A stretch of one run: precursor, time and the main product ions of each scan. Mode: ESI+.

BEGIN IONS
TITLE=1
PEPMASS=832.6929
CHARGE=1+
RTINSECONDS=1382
184.0967 5
320.3903 6
414.6827 10
415.3623 42
418.3519 100
443.3749 4
492.5482 24
493.5259 11
495.1023 4
523.4168 14
565.6643 6
579.6183 4
647.6134 77
691.6395 90
731.0178 7
731.7050 11
771.9737 6
772.9194 17
773.5744 17
774.6224 35
775.4784 5
788.6340 12
789.6899 6
790.6367 4
795.9274 4
796.7838 5
813.6331 4
814.8348 26
END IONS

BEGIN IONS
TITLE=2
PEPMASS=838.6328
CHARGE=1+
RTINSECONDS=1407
146.9827 100
467.2557 4
633.5853 41
653.6074 7
654.6108 22
655.5653 63
778.6030 10
779.5591 25
838.6339 10
END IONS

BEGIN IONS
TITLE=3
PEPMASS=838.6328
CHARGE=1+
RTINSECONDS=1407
655.6701 16
777.8298 4
778.8855 32
779.9271 100
END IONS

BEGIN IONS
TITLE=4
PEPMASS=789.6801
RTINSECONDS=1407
184.0517 100
185.0605 20
186.1350 6
665.7526 3
770.8015 4
771.7831 13
END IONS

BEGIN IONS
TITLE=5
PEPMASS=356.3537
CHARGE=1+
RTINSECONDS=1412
144.0011 6
230.2332 44
269.1924 6
281.9213 20
296.2660 8
300.3162 41
313.3203 40
322.7831 4
339.3949 100
340.2272 45
END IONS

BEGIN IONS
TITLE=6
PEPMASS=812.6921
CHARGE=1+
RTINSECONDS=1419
102.9669 3
146.9825 14
161.1559 3
184.0742 100
207.9992 25
252.2708 5
264.2694 7
265.2756 8
293.1999 5
320.6969 3
335.1538 3
465.0415 4
518.9573 4
530.4708 3
572.6494 4
596.0596 4
605.5527 6
630.0740 3
633.8511 4
643.1068 3
652.8195 3
673.0474 3
753.5721 13
END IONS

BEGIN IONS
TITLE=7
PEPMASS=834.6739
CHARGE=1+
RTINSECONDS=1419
146.9827 4
630.6210 1
652.6042 31
776.5971 13
834.6752 100
END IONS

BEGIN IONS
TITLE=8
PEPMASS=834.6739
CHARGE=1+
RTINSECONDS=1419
652.6890 3
776.8521 100
END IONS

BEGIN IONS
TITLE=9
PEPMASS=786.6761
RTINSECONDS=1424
184.0554 38
393.3420 3
395.3056 2
604.9254 3
605.7928 6
606.6656 21
624.6276 3
645.7119 17
726.7968 4
727.6589 5
743.8209 2
768.1494 14
768.7789 100
END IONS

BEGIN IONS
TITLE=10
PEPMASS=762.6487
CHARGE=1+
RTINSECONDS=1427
184.0014 45
185.0880 3
565.5720 4
577.5643 20
583.4377 3
621.6175 100
622.2360 4
642.6344 3
664.6562 7
744.6407 3
745.6423 3
762.6545 18
END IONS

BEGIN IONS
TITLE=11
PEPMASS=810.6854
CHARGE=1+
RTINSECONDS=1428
95.0864 5
120.9666 14
133.0860 8
146.9825 100
164.0091 26
184.0743 42
185.0782 7
207.9997 8
247.2080 6
262.2545 23
264.2697 8
280.2663 4
291.2348 5
417.3412 5
418.3424 7
419.3466 6
603.5405 5
605.5698 27
626.5875 24
627.5291 15
627.6074 49
630.6206 2
647.5976 17
669.5801 18
704.9554 3
750.5796 9
751.5729 70
767.5682 5
END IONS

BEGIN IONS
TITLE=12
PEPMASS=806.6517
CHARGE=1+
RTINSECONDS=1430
120.9666 2
164.0092 3
184.0743 11
185.0782 2
186.0787 1
643.6059 2
665.5871 1
763.5657 2
788.5829 1
806.6525 100
END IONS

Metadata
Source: Homo sapiens
Instrument: LTQ Orbitrap Velos
Time: 48 h
Material: cells
Strain: HEK293T
Treatment: viral protein M plasmid
Study: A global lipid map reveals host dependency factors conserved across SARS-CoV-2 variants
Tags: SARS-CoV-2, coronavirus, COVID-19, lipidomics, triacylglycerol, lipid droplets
